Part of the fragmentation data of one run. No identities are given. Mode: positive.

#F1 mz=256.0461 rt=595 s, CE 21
Ion m/z: 88.0756 194.0093 256.0461
Height: 7 61 100

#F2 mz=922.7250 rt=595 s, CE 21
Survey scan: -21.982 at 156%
Ion m/z: 144.9962 151.8439 184.0734 250.2247 288.1616 335.2466 424.4239 433.6978 451.9456 460.0363 635.0534 922.7266
Height: 5 5 83 5 5 5 4 5 4 5 5 100

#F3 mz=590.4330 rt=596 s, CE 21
Ion m/z: 66.0132 102.1278 171.9793 185.1456 590.4297
Height: 19 100 19 19 33

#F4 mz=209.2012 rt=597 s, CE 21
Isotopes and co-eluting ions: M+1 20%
Ion m/z: 149.0232 167.0338 209.2010
Height: 6 1 100

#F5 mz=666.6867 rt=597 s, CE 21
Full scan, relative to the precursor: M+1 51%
Ion m/z: 102.1276 163.8307 303.8773 308.9996 358.7466 368.9983 451.3581 497.2737 498.2771 565.5647 610.4052 666.6863
Height: 100 4 4 4 4 4 4 6 6 14 5 17

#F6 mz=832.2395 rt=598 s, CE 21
Ion m/z: 158.9640 184.0735 221.0845 225.0435 239.0950 281.0513 296.0231 299.0621 341.0161 355.0696 359.0265 415.0366 429.0880 832.2390
Height: 6 44 13 6 8 7 6 19 5 67 7 7 6 100

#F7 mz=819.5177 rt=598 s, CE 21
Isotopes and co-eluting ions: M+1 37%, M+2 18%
Ion m/z: 114.0900 156.1742 184.0731 429.2422 435.2951 543.5420 634.5856 665.9911
Height: 76 91 100 96 87 83 100 88

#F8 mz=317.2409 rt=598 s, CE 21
Ion m/z: 73.9377 102.1276
Height: 12 100

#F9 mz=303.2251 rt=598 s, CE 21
Ion m/z: 102.1277 115.0073 197.1580
Height: 100 10 9

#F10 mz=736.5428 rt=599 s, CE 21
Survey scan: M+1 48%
Ion m/z: 124.8705 178.8614 181.8763 203.0859 240.1896 330.3402 493.0117 495.2646 534.6038 551.3265 607.3904 658.9692 663.4520 736.5419
Height: 3 3 3 17 3 3 3 7 3 12 16 3 12 100

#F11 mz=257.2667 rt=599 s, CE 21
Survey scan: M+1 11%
Ion m/z: 75.9612 83.8933 84.8669 184.8440 195.0125 196.0052 225.9265 257.2669
Height: 1 1 1 1 2 2 1 100

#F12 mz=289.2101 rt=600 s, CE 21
Ion m/z: 88.1120 171.0135 221.7739
Height: 100 23 20

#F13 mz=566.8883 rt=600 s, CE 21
Ion m/z: 158.9642 178.2118 192.8870 281.2943 282.2790 283.2826 299.3056 300.3096 309.3257 310.3106 310.3305 311.3129 328.3401 430.9124
Height: 42 30 27 26 100 64 61 31 37 61 34 59 99 31

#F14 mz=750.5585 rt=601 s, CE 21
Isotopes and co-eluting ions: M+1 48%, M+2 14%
Ion m/z: 88.1120 607.3883 750.5581
Height: 100 2 65

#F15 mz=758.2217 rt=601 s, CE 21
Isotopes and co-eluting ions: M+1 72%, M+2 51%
Ion m/z: 149.0451 184.0733 221.0841 225.0430 239.0951 281.0513 299.0622 341.0182 355.0696 359.0270 415.0365 429.0883 503.1063 758.2214
Height: 8 24 6 5 6 14 31 6 13 12 12 10 11 100

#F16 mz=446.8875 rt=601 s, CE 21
Ion m/z: 64.0683 81.9198 149.0233 174.9380 267.1023
Height: 38 37 90 100 38

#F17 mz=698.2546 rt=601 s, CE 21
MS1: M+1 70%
Ion m/z: 74.0965 87.9580 105.1184 166.9527 221.0846 295.1042 299.0620 369.1227 392.8348 401.0375 560.1539 564.5809 681.2260 698.2565
Height: 20 16 17 18 31 38 25 28 15 18 20 16 26 100

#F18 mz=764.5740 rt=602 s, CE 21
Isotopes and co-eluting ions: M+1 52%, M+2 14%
Ion m/z: 102.1277 764.5739
Height: 100 38

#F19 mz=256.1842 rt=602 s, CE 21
Ion m/z: 88.0757 194.0093 256.1841
Height: 1 6 100

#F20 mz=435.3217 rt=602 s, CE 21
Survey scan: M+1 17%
Ion m/z: 53.1779 80.5553 98.2995 121.4292 233.6904 435.3250
Height: 24 22 22 21 27 100

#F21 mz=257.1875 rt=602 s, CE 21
Ion m/z: 110.9217 123.0946 125.0118 157.0806 165.8627 172.7886 178.8829 195.0129 257.1875
Height: 1 1 1 1 1 1 1 2 100

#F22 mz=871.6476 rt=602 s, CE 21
Ion m/z: 94.0751 120.1245 121.9911 151.9760 184.0733 209.2013 217.9709 333.2444 350.7698 378.0332 814.1359
Height: 10 10 10 9 47 100 9 8 9 10 9

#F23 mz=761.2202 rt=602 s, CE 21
Ion m/z: 86.0966 158.9642 184.0733 185.0770 203.0850 218.9452 300.0613 733.2164 761.2206
Height: 3 2 100 4 9 2 3 2 25

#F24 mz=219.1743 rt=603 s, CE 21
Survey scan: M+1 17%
Ion m/z: 177.0908 219.1742
Height: 4 100

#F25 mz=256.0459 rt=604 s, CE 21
Ion m/z: 194.0093 256.0459
Height: 54 100

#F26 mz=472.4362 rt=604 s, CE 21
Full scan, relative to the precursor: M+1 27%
Ion m/z: 70.9205 98.0944 102.1278 175.9570 195.9716 330.6962 341.9699 352.1236 391.4020
Height: 40 40 100 40 43 38 37 42 39

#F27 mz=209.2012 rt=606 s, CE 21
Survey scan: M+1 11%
Ion m/z: 149.0233 167.0337 209.2010
Height: 5 1 100

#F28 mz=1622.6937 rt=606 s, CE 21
Ion m/z: 163.8544 197.0835 205.7010 225.0919 246.4324 629.9795 741.9266 780.3313 826.3956 952.5074 1067.1945 1114.2169 1531.1797
Height: 75 79 77 81 70 86 100 80 75 96 87 80 95

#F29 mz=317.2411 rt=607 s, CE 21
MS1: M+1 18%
Ion m/z: 96.9614 102.1277 113.0303 177.0016 186.8374 299.1621
Height: 10 100 9 10 10 11

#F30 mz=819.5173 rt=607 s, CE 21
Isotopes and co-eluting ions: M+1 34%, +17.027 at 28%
Ion m/z: 147.8262 154.1393 156.1749 184.0739 284.0764 318.1434 429.2382 455.1122 490.6654 630.4192
Height: 76 89 83 86 79 87 100 85 90 90

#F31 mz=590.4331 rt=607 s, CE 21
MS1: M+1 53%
Ion m/z: 75.0927 76.0312 85.0913 102.1277 110.1170 114.0286 176.9632 182.8693 239.2522 249.2015
Height: 11 12 13 100 15 14 13 12 12 12

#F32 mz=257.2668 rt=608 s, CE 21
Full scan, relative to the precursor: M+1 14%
Ion m/z: 68.0922 87.9205 121.0341 147.8378 195.0126 196.0048 215.1658 257.2668
Height: 1 1 1 1 3 1 1 100

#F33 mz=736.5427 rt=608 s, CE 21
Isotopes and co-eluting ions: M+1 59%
Ion m/z: 252.0525 276.7003 398.2045 434.9020 495.2628 551.3298 607.3917 663.4537 711.2008 736.5422
Height: 2 3 3 2 5 13 15 15 3 100

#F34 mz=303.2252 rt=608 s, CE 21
Ion m/z: 58.9857 84.0046 102.1276 237.1331
Height: 9 8 100 10

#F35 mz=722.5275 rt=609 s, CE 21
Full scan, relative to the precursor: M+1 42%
Ion m/z: 81.0648 404.9678 495.2636 551.3266 607.3902 663.4526 722.5261
Height: 2 2 10 18 29 37 100

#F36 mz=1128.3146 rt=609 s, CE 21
Ion m/z: 149.0446 203.0850 221.0839 225.0432 239.0948 281.0509 299.0614 341.0183 355.0699 356.0703 359.0276 415.0358 429.0874 430.0891
Height: 40 36 51 28 33 34 51 23 100 51 38 21 44 35

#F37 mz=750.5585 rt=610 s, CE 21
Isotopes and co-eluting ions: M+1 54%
Ion m/z: 88.1120 663.4531 750.5582
Height: 100 2 58

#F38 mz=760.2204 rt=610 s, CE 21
Ion m/z: 149.0452 158.9643 167.0557 184.0733 221.0842 281.0509 299.0614 300.0621 301.0588 359.0302 360.0302 415.0362 431.0877 760.2206
Height: 5 3 3 100 3 4 7 4 3 4 4 3 4 60

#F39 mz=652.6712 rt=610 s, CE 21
Ion m/z: 88.1121 107.9670 149.9068 203.0126 327.2710 476.3098 565.5690 593.5955 652.6735
Height: 100 7 6 7 6 6 10 8 36

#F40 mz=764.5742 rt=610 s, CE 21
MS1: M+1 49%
Ion m/z: 102.1276 764.5735
Height: 100 39

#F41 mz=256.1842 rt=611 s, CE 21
Ion m/z: 125.1074 194.0091 256.1840
Height: 1 5 100

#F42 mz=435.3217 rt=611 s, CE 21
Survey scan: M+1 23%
Ion m/z: 62.0294 95.8721 108.9401 150.9846 265.3174 376.1823 399.1637 435.3251
Height: 17 20 17 16 19 19 16 100

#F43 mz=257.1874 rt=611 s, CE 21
Ion m/z: 156.8957 159.1723 194.0093 195.0120 196.0044 230.1117 257.1876
Height: 1 1 1 2 2 1 100

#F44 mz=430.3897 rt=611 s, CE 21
Ion m/z: 60.0808 64.9775 98.9842 147.1902 158.9640 163.1667 179.9126 360.0300 382.8741 430.3891
Height: 10 9 7 4 100 3 3 5 4 12

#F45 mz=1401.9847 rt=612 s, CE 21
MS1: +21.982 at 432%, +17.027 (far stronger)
Ion m/z: 237.2217 547.4716 575.5030 576.5069 603.5353 1401.9871
Height: 2 7 100 9 8 7

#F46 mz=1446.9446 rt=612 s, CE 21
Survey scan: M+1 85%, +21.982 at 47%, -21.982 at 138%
Ion m/z: 202.0665 278.9404 296.9511 416.2975 565.7211 575.5016 576.5059 718.4498 776.4351 853.4312 854.4371 871.4453 872.4526 1446.9447
Height: 3 9 5 2 2 5 7 2 2 5 5 8 12 100

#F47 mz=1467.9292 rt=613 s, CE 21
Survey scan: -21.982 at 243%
Ion m/z: 206.2013 241.9842 502.3428 550.1103 571.1808 599.2094 621.1964 828.5470 847.3856 853.4400 875.4175 876.4230 1213.7020 1467.9244
Height: 1 1 1 1 2 1 2 1 2 1 20 2 3 100

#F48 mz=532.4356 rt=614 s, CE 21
Ion m/z: 57.6915 64.2813 64.7842 75.8630 84.5668 118.8854 142.1228
Height: 39 35 35 37 36 39 100

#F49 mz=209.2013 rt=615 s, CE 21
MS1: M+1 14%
Ion m/z: 149.0234 167.0339 209.2011
Height: 5 1 100

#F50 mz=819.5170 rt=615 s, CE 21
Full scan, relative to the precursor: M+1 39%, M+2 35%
Ion m/z: 139.0230 156.1747 157.9542 159.9402 246.1656 246.2614 273.1978 451.8467 625.0001 677.6149 677.6923 683.7780
Height: 54 100 47 52 50 49 49 53 53 52 50 56

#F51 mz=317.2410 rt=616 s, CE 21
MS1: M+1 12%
Ion m/z: 89.0071 102.1276 117.9087 118.0828 270.2695 299.1625 310.8779
Height: 11 100 12 16 13 13 12

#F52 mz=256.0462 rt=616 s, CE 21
Ion m/z: 194.0092 256.0459
Height: 66 100

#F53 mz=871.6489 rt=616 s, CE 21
Ion m/z: 107.1254 184.0735 209.2013 224.1426 276.2947 317.7692 366.4368 405.8735 489.5208 807.3179 864.7885
Height: 17 59 100 16 15 18 19 17 16 18 19

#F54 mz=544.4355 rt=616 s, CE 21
Ion m/z: 136.1590 158.9641 223.2424 227.0829 343.3524 409.9901 433.0248 446.4184 508.4664
Height: 55 100 52 91 52 53 55 57 65

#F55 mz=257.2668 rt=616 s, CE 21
Ion m/z: 124.0396 183.7859 194.0096 195.0121 196.0056 201.2412 257.2668
Height: 1 1 1 2 1 1 100

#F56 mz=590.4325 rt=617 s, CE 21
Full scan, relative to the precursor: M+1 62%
Ion m/z: 81.0105 87.0601 102.1277 133.1268 242.1929 269.2931 284.3039 294.2154 373.8142 454.4015 555.0384 590.4303
Height: 16 16 100 17 19 18 15 20 18 16 18 26

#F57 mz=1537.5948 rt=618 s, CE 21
Ion m/z: 166.6404 182.1599 300.2147 334.2779
Height: 100 91 90 82

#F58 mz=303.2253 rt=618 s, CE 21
Ion m/z: 88.1122 102.1277 203.0853 262.1347
Height: 10 100 43 8

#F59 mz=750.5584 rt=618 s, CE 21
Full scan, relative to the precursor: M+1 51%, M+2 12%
Ion m/z: 88.1120 750.5582
Height: 100 58

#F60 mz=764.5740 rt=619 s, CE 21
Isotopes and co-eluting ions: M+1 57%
Ion m/z: 102.1277 764.5742
Height: 100 39

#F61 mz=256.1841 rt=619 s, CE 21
Ion m/z: 88.0756 194.0092 256.1841
Height: 1 6 100

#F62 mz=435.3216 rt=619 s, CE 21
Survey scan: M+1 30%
Ion m/z: 209.8564 226.9334 247.0169 252.2203 287.1709 318.6696 435.3240
Height: 22 24 21 21 27 24 100

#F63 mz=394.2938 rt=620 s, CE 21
Ion m/z: 61.9491 69.9415 140.0192 149.0239 150.0266 151.0280 208.2459 301.1955
Height: 59 55 63 99 94 100 66 74

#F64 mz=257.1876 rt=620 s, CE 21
Ion m/z: 102.0919 107.9105 195.0126 196.0041 230.7775 234.2221 254.9798 257.1876
Height: 1 1 3 2 1 1 1 100

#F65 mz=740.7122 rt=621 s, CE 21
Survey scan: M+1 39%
Ion m/z: 152.8952 213.9373 229.8080 309.7341 313.8050 514.5571
Height: 82 82 76 86 100 83

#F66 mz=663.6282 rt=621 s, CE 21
Ion m/z: 439.2035 495.2657 496.2684 551.3281 552.3319 607.3907 608.3935 663.6270
Height: 12 100 13 99 16 81 13 27

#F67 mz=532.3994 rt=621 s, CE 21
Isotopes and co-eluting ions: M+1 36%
Ion m/z: 104.8583 142.1227 259.1362 295.3598 400.7036 404.4788 490.8747 500.3542
Height: 27 100 29 28 31 26 31 33

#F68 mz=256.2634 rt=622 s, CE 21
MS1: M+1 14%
Ion m/z: 194.0093 256.2633
Height: 4 100

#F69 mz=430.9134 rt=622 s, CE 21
Ion m/z: 60.0809 64.9776 98.9842 126.1485 158.9641 174.1057 323.2457 430.9159
Height: 7 10 9 4 100 4 4 19

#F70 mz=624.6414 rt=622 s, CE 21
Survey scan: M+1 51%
Ion m/z: 88.1121 91.0571 134.0255 173.8838 221.0846 239.0949 271.1088 281.2947 295.1024 310.3102 352.8970 537.5385 565.5663 624.6376
Height: 100 8 8 8 15 12 8 12 13 9 8 12 32 57

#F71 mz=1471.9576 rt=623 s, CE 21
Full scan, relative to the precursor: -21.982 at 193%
Ion m/z: 278.9403 296.9512 306.3242 385.0873 525.3336 575.5034 601.5189 832.3854 871.4483 872.4503 879.4532 897.4648 1471.9569
Height: 13 7 3 4 3 12 5 4 12 4 5 8 100

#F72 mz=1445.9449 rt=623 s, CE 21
Ion m/z: 220.0793 296.9517 573.4860 575.5029 576.5082 601.5177 602.5188 603.5358 626.8373 751.6666 853.4297 871.4490 1429.0007 1445.9410
Height: 7 10 10 57 39 33 29 11 7 7 10 23 31 100

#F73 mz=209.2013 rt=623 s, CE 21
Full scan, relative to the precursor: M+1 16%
Ion m/z: 149.0233 167.0337 209.2011
Height: 5 1 100

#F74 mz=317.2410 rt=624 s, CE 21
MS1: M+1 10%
Ion m/z: 52.0281 102.1277 102.9538
Height: 10 100 14

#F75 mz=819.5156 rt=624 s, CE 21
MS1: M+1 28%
Ion m/z: 156.1747 323.9706 559.7408 634.5806 738.6730 744.0339
Height: 100 58 56 91 57 70

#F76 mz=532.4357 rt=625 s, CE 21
Ion m/z: 142.1226 174.0658 226.8502 460.5278 519.8123
Height: 100 37 32 42 34

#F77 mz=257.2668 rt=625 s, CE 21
Ion m/z: 144.9928 179.7800 188.8623 195.0125 196.0048 198.0912 238.1493 257.2669
Height: 1 1 1 3 1 1 1 100

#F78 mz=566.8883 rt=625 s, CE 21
Ion m/z: 92.9278 114.9376 158.9641 282.2791 282.2989 283.2825 299.3063 300.3086 309.3268 310.3104 311.3139 327.3380 328.3406 430.9128
Height: 23 22 70 61 50 60 42 44 25 50 100 41 51 24

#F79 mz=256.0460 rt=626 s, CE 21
Ion m/z: 125.1073 194.0092 256.0460
Height: 9 57 100

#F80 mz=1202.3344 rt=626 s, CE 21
Ion m/z: 149.0449 221.0845 225.0431 239.0955 281.0508 299.0618 341.0183 355.0696 359.0281 415.0365 429.0900 503.1055 1185.3096 1202.3350
Height: 8 19 6 14 15 15 8 28 12 5 15 6 4 100

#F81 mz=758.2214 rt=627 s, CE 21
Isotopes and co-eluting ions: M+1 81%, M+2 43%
Ion m/z: 149.0450 184.0734 221.0844 225.0430 239.0955 281.0512 299.0617 341.0183 355.0701 359.0287 415.0377 429.0882 503.1083 758.2216
Height: 9 21 5 7 5 12 33 7 11 12 12 16 11 100

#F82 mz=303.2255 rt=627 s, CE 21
Ion m/z: 88.1123 102.1277 155.0535 185.1268
Height: 11 100 10 10

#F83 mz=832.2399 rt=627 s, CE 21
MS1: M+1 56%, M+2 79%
Ion m/z: 149.0449 184.0733 221.0850 239.0950 281.0519 299.0623 355.0703 359.0283 415.0360 589.0023 625.0219 713.1280 826.2617 832.2394
Height: 10 16 12 11 17 18 58 10 11 7 7 6 7 100

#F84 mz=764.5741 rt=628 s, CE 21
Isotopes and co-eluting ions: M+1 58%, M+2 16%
Ion m/z: 102.1276 764.5738
Height: 100 37

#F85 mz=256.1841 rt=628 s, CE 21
Ion m/z: 88.0755 125.1071 194.0093 256.1840
Height: 1 1 6 100

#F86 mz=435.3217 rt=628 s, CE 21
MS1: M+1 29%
Ion m/z: 66.1674 69.7401 94.6460 98.9841 126.4130 137.6060 178.6517 189.3963 237.3154 302.8456 393.5500 435.3240
Height: 33 33 34 33 30 38 34 32 31 37 32 100

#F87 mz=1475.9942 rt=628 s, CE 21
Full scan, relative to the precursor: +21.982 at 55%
Ion m/z: 256.9593 274.9691 575.5022 599.5005 601.5192 627.5331 704.0671 849.4601 873.4625 875.4776 877.4980 901.4948 1345.2979 1475.9884
Height: 4 29 15 5 10 11 4 4 5 5 6 10 4 100

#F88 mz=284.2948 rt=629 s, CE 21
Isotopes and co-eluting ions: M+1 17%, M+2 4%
Ion m/z: 284.0557 284.2946
Height: 1 100

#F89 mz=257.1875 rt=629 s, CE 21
Ion m/z: 56.0423 88.0754 99.1281 152.8754 195.0127 205.9461 233.0457 257.1876
Height: 1 1 1 1 5 1 1 100

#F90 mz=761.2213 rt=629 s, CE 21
Ion m/z: 80.9481 83.9069 91.9100 93.9621 184.0734 185.0779 287.8501 299.0618 352.8980 475.4914 515.8925 609.3626 713.7132 761.2219
Height: 3 2 2 2 100 3 2 4 2 2 3 2 2 26

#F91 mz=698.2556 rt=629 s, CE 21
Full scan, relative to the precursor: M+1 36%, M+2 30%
Ion m/z: 74.0964 75.0298 79.0275 156.8204 195.1023 225.0427 239.0081 239.0947 295.1031 331.6988 338.8186 355.0687 369.1222 698.2532
Height: 40 19 17 21 18 24 19 43 34 22 24 17 42 100

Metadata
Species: Homo sapiens; human cytomegalovirus
Instrument: Thermo Orbitrap Exploris 240
Study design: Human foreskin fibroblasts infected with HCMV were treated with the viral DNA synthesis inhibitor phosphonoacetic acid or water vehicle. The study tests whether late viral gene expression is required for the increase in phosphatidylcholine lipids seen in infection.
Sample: material: cultured primary fibroblast cells; method: positive mode, reversed phase C18; strain: primary human foreskin fibroblasts (HFF); treatment: HCMV infection with vehicle (water); time: 72 hours post infection
Project: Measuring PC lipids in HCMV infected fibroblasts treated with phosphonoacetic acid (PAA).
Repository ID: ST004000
